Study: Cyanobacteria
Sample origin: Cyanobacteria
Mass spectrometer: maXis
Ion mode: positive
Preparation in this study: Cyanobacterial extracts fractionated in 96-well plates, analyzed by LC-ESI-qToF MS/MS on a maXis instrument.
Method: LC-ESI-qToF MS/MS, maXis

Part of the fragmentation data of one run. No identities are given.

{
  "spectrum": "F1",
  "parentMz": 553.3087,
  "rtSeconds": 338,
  "mz": [553.313,313.277,331.284,551.310,551.128,440.476,550.810,299.170,421.196,234.066,514.227,437.865,451.139,385.243,387.132,331.325,431.820,486.863],
  "I": [100,20,8,8,6,6,6,5,5,5,5,5,5,5,4,4,4,4]
}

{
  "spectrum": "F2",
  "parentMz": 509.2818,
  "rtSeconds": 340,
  "mz": [145.022,480.482,277.146,253.256,275.007,295.146,399.257,288.918,507.318,506.795,446.830,255.138,264.011,309.279,111.046,436.310,439.231,441.282],
  "I": [100,98,87,79,77,73,73,71,69,68,66,65,65,65,61,60,60,60]
}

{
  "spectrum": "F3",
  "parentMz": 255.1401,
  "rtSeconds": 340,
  "mz": [255.142,233.130,233.075,158.930,246.149,161.062,183.036,189.041,135.118,175.144,242.142,119.960,130.045,197.052,220.192,195.135,197.074,236.187],
  "I": [100,28,7,7,7,7,6,6,6,6,6,6,6,6,6,5,5,5]
}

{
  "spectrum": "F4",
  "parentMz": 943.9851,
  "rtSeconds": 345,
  "mz": [943.994,643.108,867.799,868.813,845.880,879.857,803.544,258.124,924.000,754.578,901.731,277.218,286.961,216.182,818.493,201.148,521.822,735.061],
  "I": [100,11,10,8,8,8,8,7,7,7,7,7,7,6,6,6,6,6]
}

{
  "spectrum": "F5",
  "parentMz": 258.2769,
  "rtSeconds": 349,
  "mz": [258.279,256.262,256.299,189.168,240.270,169.062,152.067,162.978,196.949,117.066,123.116,109.103,197.975,241.146,147.122,163.077,225.859,167.044],
  "I": [100,19,15,9,9,7,7,7,7,6,6,6,6,6,6,6,6,5]
}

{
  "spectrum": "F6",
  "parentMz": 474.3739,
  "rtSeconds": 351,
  "mz": [474.378,236.149,456.371,237.155,457.367,369.135,162.107,471.336,351.132,217.921,186.113,325.089,424.167,335.799,322.307,163.107,215.058,133.083],
  "I": [100,27,12,5,3,3,3,3,2,2,2,2,2,2,2,2,2,2]
}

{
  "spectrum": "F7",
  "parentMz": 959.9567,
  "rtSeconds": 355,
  "mz": [959.965,713.694,372.182,482.256,536.148,242.725,682.221,349.066,548.857,918.012,136.887,883.571,891.396,413.146,435.891,891.224,434.824,841.854],
  "I": [100,10,9,9,9,9,9,8,8,8,8,8,8,8,8,8,8,8]
}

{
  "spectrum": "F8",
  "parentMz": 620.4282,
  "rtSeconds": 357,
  "mz": [617.874,603.405,617.362,620.426,617.097,351.923,265.106,618.863,278.141,122.075,321.175,618.364,147.076,528.188,155.069,177.106,196.095,498.947],
  "I": [100,83,82,75,56,54,49,49,47,46,46,46,45,45,44,42,42,42]
}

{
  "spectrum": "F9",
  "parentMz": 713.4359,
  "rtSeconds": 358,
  "mz": [713.444,551.372,711.321,462.967,711.516,166.056,591.887,236.148,499.365,593.777,625.350,371.154,560.781,633.087,709.988,374.166,666.004,355.393],
  "I": [100,4,4,4,4,4,4,3,3,3,3,3,3,3,3,3,3,3]
}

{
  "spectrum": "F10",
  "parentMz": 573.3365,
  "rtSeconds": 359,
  "mz": [573.342,495.386,559.377,272.045,133.090,562.332,558.446,530.991,545.031,570.852,136.936,528.490,121.067,211.148,307.142,528.993,547.776,375.989],
  "I": [100,14,12,11,11,11,10,10,10,10,9,9,9,9,9,9,9,9]
}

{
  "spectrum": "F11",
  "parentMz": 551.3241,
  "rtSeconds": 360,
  "mz": [551.329,549.340,291.225,199.128,221.133,505.189,485.149,500.989,113.878,518.315,477.365,477.765,527.489,531.119,548.841,177.111,538.325,548.312],
  "I": [100,15,14,8,8,8,7,7,7,7,7,7,7,7,7,7,6,6]
}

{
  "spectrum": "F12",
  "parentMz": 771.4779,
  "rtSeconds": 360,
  "mz": [771.485,514.873,769.466,639.884,514.968,495.370,241.072,365.137,133.987,134.086,438.204,659.063,561.389,668.291,719.388,269.952,442.279,496.829],
  "I": [100,11,10,9,8,8,8,8,8,8,7,7,7,7,7,7,7,7]
}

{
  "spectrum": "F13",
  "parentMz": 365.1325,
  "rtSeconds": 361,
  "mz": [365.134,322.025,238.252,303.148,293.733,201.095,226.955,275.172,362.238,229.074,227.075,345.212,334.051,183.120,256.076,327.201,286.308,321.211],
  "I": [100,11,9,8,8,8,8,8,8,7,7,7,7,7,7,7,6,6]
}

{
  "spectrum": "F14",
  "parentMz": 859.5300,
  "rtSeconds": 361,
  "mz": [859.537,287.150,856.592,735.894,533.217,781.559,518.066,744.877,580.632,302.203,744.698,781.230,810.313,422.812,561.285,353.864,232.095,393.190],
  "I": [100,15,11,9,8,8,8,8,8,7,7,7,7,7,7,7,7,7]
}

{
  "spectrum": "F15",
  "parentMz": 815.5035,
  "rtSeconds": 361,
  "mz": [815.513,813.414,667.813,470.810,287.144,704.664,201.129,325.064,465.411,276.925,774.892,591.495,677.919,737.509,811.520,652.043,229.089,371.354],
  "I": [100,11,9,9,9,9,8,8,7,7,7,7,7,7,7,7,7,7]
}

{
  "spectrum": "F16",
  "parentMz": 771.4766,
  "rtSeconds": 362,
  "mz": [771.483,285.245,638.868,196.955,339.181,397.019,365.148,617.923,625.489,278.902,486.754,636.029,163.145,628.299,767.983,371.170,599.741,687.434],
  "I": [100,7,7,6,6,6,6,6,6,5,5,5,5,5,5,5,5,5]
}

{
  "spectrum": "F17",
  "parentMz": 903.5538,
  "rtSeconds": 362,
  "mz": [903.563,899.602,778.424,425.144,404.204,453.159,259.242,226.952,707.811,779.346,853.249,826.394,827.172,365.088,469.317,699.208,882.530,901.421],
  "I": [100,9,9,8,8,7,7,7,7,7,7,7,7,7,7,7,6,6]
}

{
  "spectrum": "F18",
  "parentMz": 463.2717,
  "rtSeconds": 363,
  "mz": [463.276,461.284,133.087,389.214,338.082,165.090,383.668,100.077,389.709,460.829,356.350,460.209,177.114,403.232,244.019,274.147,247.075,448.052],
  "I": [100,8,6,6,6,6,5,5,5,5,4,4,4,4,4,4,4,4]
}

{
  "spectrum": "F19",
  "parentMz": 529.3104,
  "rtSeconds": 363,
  "mz": [529.315,526.836,518.315,486.780,292.231,527.338,275.106,515.346,193.150,455.251,177.125,276.958,493.273,210.120,463.108,211.128,518.825,362.927],
  "I": [100,11,7,6,6,6,6,6,5,5,5,5,5,5,5,4,4,4]
}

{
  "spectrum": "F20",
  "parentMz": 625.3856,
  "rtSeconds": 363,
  "mz": [625.391,553.309,102.998,565.219,285.057,206.010,253.222,465.797,595.339,486.877,498.307,210.120,202.956,243.105,407.141,155.076,270.142,568.967],
  "I": [100,6,5,5,4,4,4,4,4,4,4,4,4,4,4,4,4,4]
}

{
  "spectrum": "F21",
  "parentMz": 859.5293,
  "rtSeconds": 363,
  "mz": [859.536,772.362,857.544,441.296,315.106,526.831,856.595,857.229,482.020,670.036,723.322,850.670,435.945,659.820,683.464,727.229,649.925,809.350],
  "I": [100,5,5,4,4,4,4,4,4,4,4,4,4,4,4,4,3,3]
}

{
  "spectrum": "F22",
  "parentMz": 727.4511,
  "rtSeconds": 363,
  "mz": [727.458,725.435,376.174,465.329,278.975,194.938,437.234,531.326,649.450,232.104,633.743,155.066,655.966,688.426,227.123,375.183,516.839,628.115],
  "I": [100,14,6,6,6,6,6,6,6,5,5,5,5,5,5,5,5,5]
}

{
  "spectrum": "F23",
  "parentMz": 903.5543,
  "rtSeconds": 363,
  "mz": [903.562,820.900,820.256,226.948,582.287,261.152,624.450,717.276,274.183,565.153,528.774,715.210,773.762,888.499,593.151,367.281,492.884,506.393],
  "I": [100,7,7,7,7,6,6,6,6,6,6,6,6,6,5,5,5,5]
}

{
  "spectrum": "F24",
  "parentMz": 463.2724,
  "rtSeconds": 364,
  "mz": [463.276,461.283,460.267,254.144,121.066,199.133,177.107,192.114,452.277,346.987,171.068,460.774,233.133,247.231,389.214,459.518,437.210,400.201],
  "I": [100,5,5,4,4,3,3,3,3,3,3,3,3,3,3,3,3,2]
}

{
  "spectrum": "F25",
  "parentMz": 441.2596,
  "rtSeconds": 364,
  "mz": [441.264,438.259,371.160,147.086,416.242,439.271,271.150,218.077,438.755,254.147,165.083,283.091,130.946,166.913,247.206,439.207,439.344,199.125],
  "I": [100,12,10,8,8,8,7,7,7,7,6,6,6,6,6,6,6,6]
}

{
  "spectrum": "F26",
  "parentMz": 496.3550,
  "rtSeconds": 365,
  "mz": [496.360,493.313,494.316,409.290,463.269,463.775,166.090,410.299,393.295,311.204,165.090,407.210,439.012,289.702,389.717,494.768,163.031,291.231],
  "I": [100,25,24,17,8,7,6,6,5,5,4,4,3,3,3,3,3,3]
}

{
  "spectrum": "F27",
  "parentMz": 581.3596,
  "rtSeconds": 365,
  "mz": [581.364,551.334,551.830,332.184,243.123,559.311,387.191,216.045,360.260,451.191,533.677,313.381,259.120,68.082,409.288,199.090,331.174,315.184],
  "I": [100,10,8,4,4,4,4,4,4,4,4,4,4,3,3,3,3,3]
}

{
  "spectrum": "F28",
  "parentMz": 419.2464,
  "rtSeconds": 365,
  "mz": [419.249,133.088,165.088,227.141,331.166,289.191,211.243,417.266,417.172,368.151,253.000,339.155,231.081,416.236,295.191,416.745,293.170,334.160],
  "I": [100,11,10,9,8,8,7,7,7,7,7,7,6,6,6,6,6,6]
}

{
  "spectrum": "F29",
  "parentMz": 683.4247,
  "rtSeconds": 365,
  "mz": [548.783,561.073,653.858,525.590,382.192,679.491,334.877,507.320,604.311,640.428,212.971,647.381,232.089,426.182,442.794,681.334,237.133,419.225],
  "I": [100,84,81,75,73,69,67,66,66,64,63,63,61,61,61,61,58,58]
}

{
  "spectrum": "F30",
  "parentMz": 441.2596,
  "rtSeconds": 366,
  "mz": [441.263,438.254,156.074,165.092,199.127,344.168,396.891,431.273,104.958,397.252,401.029,432.834,308.874,323.197,353.209,436.701,199.097,362.018],
  "I": [100,5,5,4,4,4,3,3,3,3,3,3,3,3,3,3,3,3]
}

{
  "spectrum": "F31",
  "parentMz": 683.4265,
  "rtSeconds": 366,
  "mz": [683.430,681.423,271.143,419.227,490.881,551.321,388.222,375.198,169.124,455.789,595.329,230.126,544.808,597.326,214.116,528.147,200.103,301.168],
  "I": [100,9,5,4,4,4,4,3,3,3,3,3,3,3,3,3,3,3]
}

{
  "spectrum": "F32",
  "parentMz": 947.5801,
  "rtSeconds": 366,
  "mz": [947.591,943.994,944.991,132.994,944.630,938.168,679.884,943.647,288.078,728.425,524.846,673.063,658.767,409.292,811.905,897.907,909.122,273.014],
  "I": [100,17,7,5,5,4,4,4,4,4,4,4,4,4,4,4,4,3]
}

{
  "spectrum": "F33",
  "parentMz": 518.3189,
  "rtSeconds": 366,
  "mz": [515.319,516.323,485.286,515.790,493.272,254.140,232.125,486.291,289.189,455.752,455.255,188.108,274.222,333.212,166.089,210.119,453.777,515.853],
  "I": [100,44,31,27,18,17,14,14,13,13,10,9,9,9,9,9,9,8]
}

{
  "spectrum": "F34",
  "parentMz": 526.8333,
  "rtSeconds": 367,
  "mz": [232.130,525.281,134.096,179.172,303.145,311.200,312.195,407.197,377.746,518.827,275.146,298.171,524.281,350.160,523.269,519.312,169.087,331.289],
  "I": [100,84,76,65,65,65,64,64,63,61,60,60,60,59,59,58,57,57]
}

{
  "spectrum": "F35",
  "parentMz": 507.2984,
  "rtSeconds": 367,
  "mz": [507.304,505.323,504.822,504.296,331.286,433.245,496.310,496.819,199.123,497.328,433.744,221.137,355.728,165.089,451.225,291.236,247.206,265.165],
  "I": [100,2,2,1,1,1,1,1,1,1,1,1,1,1,1,1,1,1]
}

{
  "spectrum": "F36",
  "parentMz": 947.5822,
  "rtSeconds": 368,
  "mz": [947.591,943.641,943.999,133.091,430.053,945.972,214.113,769.158,715.859,247.206,331.162,415.134,904.778,496.053,516.320,859.550,107.970,687.758],
  "I": [100,6,6,3,3,3,3,2,2,2,2,2,2,2,2,2,2,2]
}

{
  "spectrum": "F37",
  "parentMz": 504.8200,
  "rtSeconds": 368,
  "mz": [496.306,433.231,497.312,291.225,331.287,177.111,210.120,243.121,463.243,504.819,355.738,254.139,480.250,333.222,411.086,453.256,189.128,215.049],
  "I": [100,72,58,56,52,49,47,47,44,43,40,38,37,35,33,33,33,32]
}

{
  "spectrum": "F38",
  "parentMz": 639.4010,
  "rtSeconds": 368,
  "mz": [639.407,637.390,158.998,433.062,170.096,554.278,618.630,364.206,215.093,588.759,284.040,204.914,391.152,347.165,405.140,463.772,449.768,329.983],
  "I": [100,16,5,5,5,5,5,5,5,5,4,4,4,4,4,4,4,4]
}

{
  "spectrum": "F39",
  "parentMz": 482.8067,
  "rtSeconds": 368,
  "mz": [474.298,411.236,177.113,474.802,121.063,133.085,411.734,271.152,291.241,165.091,333.713,407.206,477.261,289.194,460.772,89.065,309.910,168.106],
  "I": [100,89,62,61,52,46,46,40,40,39,33,33,33,32,32,31,31,31]
}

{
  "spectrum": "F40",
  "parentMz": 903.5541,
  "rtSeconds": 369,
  "mz": [903.561,899.602,900.599,898.248,899.733,135.049,702.822,515.321,376.151,813.085,430.899,809.084,901.438,293.174,783.741,800.740,291.225,135.093],
  "I": [100,2,2,2,2,1,1,1,1,1,1,1,1,1,1,1,1,1]
}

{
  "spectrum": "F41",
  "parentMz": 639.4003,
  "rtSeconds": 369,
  "mz": [639.408,637.383,567.313,214.121,394.722,259.123,636.908,463.267,346.239,635.899,184.110,276.147,287.155,569.105,637.476,636.868,155.073,482.282],
  "I": [100,8,7,5,4,4,4,4,3,3,3,3,3,3,3,3,3,3]
}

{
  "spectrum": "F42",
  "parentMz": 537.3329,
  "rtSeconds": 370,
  "mz": [537.337,515.278,515.790,375.252,232.129,155.103,453.650,507.807,528.495,535.330,201.039,305.673,526.278,227.249,289.180,443.988,507.486,407.162],
  "I": [100,13,9,8,7,7,7,7,7,7,6,6,6,6,6,6,6,6]
}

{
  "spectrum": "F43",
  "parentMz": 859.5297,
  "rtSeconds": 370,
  "mz": [859.538,515.319,855.594,857.479,857.487,133.084,265.971,699.907,856.591,648.521,802.610,805.804,526.191,705.187,265.177,719.345,746.583,131.069],
  "I": [100,2,1,1,1,1,1,1,1,1,1,1,1,1,1,1,1,1]
}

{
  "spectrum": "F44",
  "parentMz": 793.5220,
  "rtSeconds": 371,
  "mz": [793.522,727.452,133.085,291.230,177.110,309.190,265.165,247.207,335.258,387.233,175.099,353.209,347.202,131.072,253.177,749.459,791.374,340.068],
  "I": [100,37,31,21,16,14,13,13,13,11,11,11,10,10,10,10,10,9]
}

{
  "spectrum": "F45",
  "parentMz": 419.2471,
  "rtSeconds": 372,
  "mz": [419.250,416.243,416.742,155.101,121.065,177.108,221.141,417.239,277.090,417.274,273.129,207.099,210.146,215.131,289.685,155.073,291.229,73.075],
  "I": [100,9,5,2,2,2,2,2,1,1,1,1,1,1,1,1,1,1]
}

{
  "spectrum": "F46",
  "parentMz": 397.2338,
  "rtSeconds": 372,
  "mz": [397.238,394.730,394.230,395.731,373.216,315.187,155.083,237.087,165.093,173.093,242.096,177.109,199.092,221.141,372.962,131.069,134.086,264.122],
  "I": [100,13,8,6,5,5,4,4,4,3,3,3,3,3,3,3,3,3]
}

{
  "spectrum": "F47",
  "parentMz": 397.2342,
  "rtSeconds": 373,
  "mz": [397.237,394.230,395.230,394.731,133.083,177.107,331.179,214.087,237.909,266.088,274.902,133.102,275.156,352.185,373.227,168.119,174.068,243.153],
  "I": [100,9,7,6,4,3,3,3,3,2,2,2,2,2,2,2,2,2]
}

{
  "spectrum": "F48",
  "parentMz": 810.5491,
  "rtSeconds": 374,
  "mz": [810.555,133.086,291.233,247.204,147.080,793.519,221.138,292.243,729.405,209.116,271.150,163.153,449.742,794.546,135.116,441.200,680.798,114.065],
  "I": [100,19,14,11,7,7,6,6,6,5,5,4,4,4,4,4,4,4]
}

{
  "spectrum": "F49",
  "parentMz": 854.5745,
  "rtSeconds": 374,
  "mz": [854.581,248.211,247.203,164.123,333.244,791.459,291.237,643.448,165.088,189.133,729.323,167.109,319.146,482.142,136.008,249.207,516.328,579.333],
  "I": [100,13,9,8,8,8,7,7,7,7,7,7,7,7,7,7,7,7]
}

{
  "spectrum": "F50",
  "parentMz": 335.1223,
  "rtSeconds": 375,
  "mz": [335.124,332.327,333.332,140.111,213.162,322.060,290.885,296.128,315.205,150.958,305.203,275.205,124.119,191.037,252.130,257.150,165.001,264.979],
  "I": [100,13,8,7,7,7,6,6,6,6,6,5,5,5,5,5,5,5]
}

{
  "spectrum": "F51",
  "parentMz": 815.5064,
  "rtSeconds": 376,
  "mz": [815.513,811.560,812.554],
  "I": [100,1,1]
}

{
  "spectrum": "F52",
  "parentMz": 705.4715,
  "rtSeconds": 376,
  "mz": [705.478,291.234,133.086,247.207,335.256,177.112,639.416,317.247,255.159,397.237,579.338,336.263,248.210,543.345,175.096,309.190,221.148,535.310],
  "I": [100,33,24,21,18,18,13,13,12,12,11,11,9,9,9,9,8,8]
}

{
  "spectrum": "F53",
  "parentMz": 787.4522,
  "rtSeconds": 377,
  "mz": [787.457,743.423,177.114,785.334,785.496,252.955,272.731,253.950,583.882,435.226,699.378,710.507,328.185,487.279,165.094,366.972,394.228,480.278],
  "I": [100,6,5,4,3,3,3,3,3,3,3,3,3,3,2,2,2,2]
}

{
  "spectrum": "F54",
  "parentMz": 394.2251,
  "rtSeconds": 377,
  "mz": [394.230,372.219,233.073,218.097,251.076,386.201,381.115,150.028,121.068,262.130,350.143,243.120,227.102,306.173,136.085,139.051,167.065,149.098],
  "I": [100,8,7,6,6,5,5,5,5,4,4,4,4,4,4,4,4,4]
}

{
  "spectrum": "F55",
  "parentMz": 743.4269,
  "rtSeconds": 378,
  "mz": [743.434,699.392,226.954,300.172,700.403,177.114,701.893,600.950,739.460,285.238,346.139,440.046,485.302,391.154,147.082,455.152,514.309,394.224],
  "I": [100,5,4,4,4,3,3,3,3,3,3,3,3,3,3,3,3,2]
}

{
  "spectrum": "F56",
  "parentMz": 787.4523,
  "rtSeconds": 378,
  "mz": [787.457,727.473,743.423,783.478,563.455,321.129,255.214,785.510,608.918,699.403,422.284,460.264,303.193,441.275,745.463,575.178,735.327,778.534],
  "I": [100,9,7,5,5,4,4,4,4,4,4,4,4,4,4,3,3,3]
}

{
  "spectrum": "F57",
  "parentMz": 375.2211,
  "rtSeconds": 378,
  "mz": [375.226,372.716,372.218,373.218,373.720,227.144,372.393,270.996,189.044,130.046,133.084,183.074,329.928,149.020,215.092,171.065,295.143,365.152],
  "I": [100,22,18,7,5,3,3,3,3,3,3,3,3,3,3,2,2,2]
}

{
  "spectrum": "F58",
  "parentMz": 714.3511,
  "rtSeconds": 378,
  "mz": [714.356,441.408,703.380,325.867,711.452,381.231,676.650,507.804,551.779,428.873,710.958,135.012,271.150,576.334,297.184,693.378,277.919,371.165],
  "I": [100,4,3,3,3,3,3,3,3,2,2,2,2,2,2,2,2,2]
}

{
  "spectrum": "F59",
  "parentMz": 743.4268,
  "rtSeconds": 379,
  "mz": [743.431,699.400,739.457,191.117,285.251,226.946,303.124,391.191,586.207,422.869,257.134,291.238,399.202,612.345,471.181,574.191,474.868,519.131],
  "I": [100,5,3,3,3,2,2,2,2,2,2,2,2,2,2,2,2,2]
}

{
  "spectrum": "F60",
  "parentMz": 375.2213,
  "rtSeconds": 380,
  "mz": [375.225,372.216,372.718,373.218,251.083,301.136,237.989,275.116,156.081,350.705,152.058,242.111,331.184,127.153,295.197,353.052,228.017,241.118],
  "I": [100,31,30,13,7,7,7,6,6,6,5,5,5,5,5,5,5,5]
}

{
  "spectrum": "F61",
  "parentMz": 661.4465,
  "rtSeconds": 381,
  "mz": [661.450,177.112,291.232,247.205,133.086,535.309,335.259,221.139,309.191,131.071,165.092,219.121,353.220,265.164,175.097,336.261,248.208,255.162],
  "I": [100,28,26,25,20,16,15,13,11,10,10,9,8,7,7,6,6,6]
}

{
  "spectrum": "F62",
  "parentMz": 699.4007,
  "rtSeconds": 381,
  "mz": [699.407,695.421,147.084,350.208,143.014,372.216,291.234,623.569,612.724,347.137,694.327,484.679,591.267,133.106,233.148,335.208,511.613,233.072],
  "I": [100,3,2,2,2,2,2,2,2,2,2,2,2,2,2,2,2,2]
}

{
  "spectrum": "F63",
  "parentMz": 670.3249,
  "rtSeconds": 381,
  "mz": [670.326,626.858,536.965,667.395,487.188,302.140,534.242,647.289,177.114,276.957,573.013,592.652,522.823,357.146,424.225,540.247,158.963,275.050],
  "I": [100,5,4,4,3,3,3,3,3,3,3,3,3,3,3,3,3,3]
}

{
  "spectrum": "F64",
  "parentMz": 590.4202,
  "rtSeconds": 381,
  "mz": [590.427,573.397,447.257,574.396,509.274,247.209,265.160,127.036,121.064,177.109,335.251,253.139,291.229,131.092,167.126,147.080,347.180,232.090],
  "I": [100,49,21,20,15,12,10,9,9,9,8,8,8,7,7,7,6,6]
}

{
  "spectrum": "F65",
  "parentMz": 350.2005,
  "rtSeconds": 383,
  "mz": [350.202,277.089,233.065,252.089,213.031,339.136,166.076,146.107,221.087,321.121,161.063,206.001,303.105,227.106,288.913,335.113,328.188,285.073],
  "I": [100,11,10,9,9,8,8,8,8,8,7,7,7,7,7,7,6,6]
}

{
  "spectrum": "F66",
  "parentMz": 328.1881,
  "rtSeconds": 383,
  "mz": [328.189,233.067,189.041,283.124,326.349,191.086,182.064,267.046,240.136,189.075,196.084,160.059,183.079,209.128,287.301,93.027,247.203,259.081],
  "I": [100,7,6,5,5,5,5,4,4,4,4,4,4,4,4,3,3,3]
}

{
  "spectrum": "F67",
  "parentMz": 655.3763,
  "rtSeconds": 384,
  "mz": [655.382,611.334,517.277,523.300,652.435,532.302,366.884,313.134,285.177,494.949,596.217,238.993,311.734,331.187,350.211,145.018,372.220,164.092],
  "I": [100,6,3,3,3,3,2,2,2,2,2,2,2,2,2,2,2,2]
}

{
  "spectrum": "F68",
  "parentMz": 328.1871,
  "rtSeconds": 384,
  "mz": [328.189,233.070,277.098,289.105,152.058,153.065,237.093,196.085,284.160,252.089,306.173,204.089,205.099,147.110,194.904,240.263,134.093,252.269],
  "I": [100,5,4,4,4,4,4,3,3,3,3,3,3,3,3,3,3,3]
}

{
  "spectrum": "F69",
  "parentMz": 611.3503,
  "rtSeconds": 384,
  "mz": [611.354,608.388,183.001,328.693,302.147,598.216,227.203,306.678,397.307,260.075,335.132,568.624,231.050,507.480,485.209,581.388,287.153,545.964],
  "I": [100,5,5,4,4,4,4,4,4,4,4,4,4,4,4,4,3,3]
}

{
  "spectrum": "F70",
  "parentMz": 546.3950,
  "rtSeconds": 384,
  "mz": [546.402,529.371,530.377,247.201,133.086,291.231,303.141,358.659,403.234,404.232,344.851,518.990,297.168,372.216,165.096,359.198,155.071,177.111],
  "I": [100,71,35,27,19,17,17,16,16,16,13,12,12,12,12,11,11,11]
}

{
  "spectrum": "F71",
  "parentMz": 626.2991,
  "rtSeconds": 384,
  "mz": [626.305,287.146,226.951,378.802,623.377,158.099,492.874,308.262,396.217,623.414,624.368,306.674,288.933,538.222,394.828,533.914,441.303,623.300],
  "I": [100,18,18,12,12,11,10,10,10,10,10,10,9,9,9,9,9,9]
}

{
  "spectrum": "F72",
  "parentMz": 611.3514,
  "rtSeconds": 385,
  "mz": [611.356,328.190,567.327,608.389,565.327,463.163,566.543,253.148,168.054,581.662,607.396,149.129,567.960,95.086,276.279,330.912,140.071,371.178],
  "I": [100,4,3,2,2,2,2,2,2,2,2,2,2,2,2,1,1,1]
}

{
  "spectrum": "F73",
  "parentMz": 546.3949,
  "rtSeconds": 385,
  "mz": [529.374,546.400,403.230,530.374,465.242,221.140,247.204,479.269,531.376,177.112,425.233,121.061,335.257,405.247,526.994,145.065,165.089,296.713],
  "I": [100,72,25,25,24,18,18,17,14,13,13,11,10,10,10,9,9,9]
}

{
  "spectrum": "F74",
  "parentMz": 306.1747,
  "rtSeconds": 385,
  "mz": [306.177,189.045,277.099,304.301,233.072,197.879,260.085,277.150,266.084,161.067,252.095,135.083,225.118,183.074,237.038,263.119,196.086,215.060],
  "I": [100,14,12,10,8,7,7,7,7,6,6,6,6,6,5,5,5,5]
}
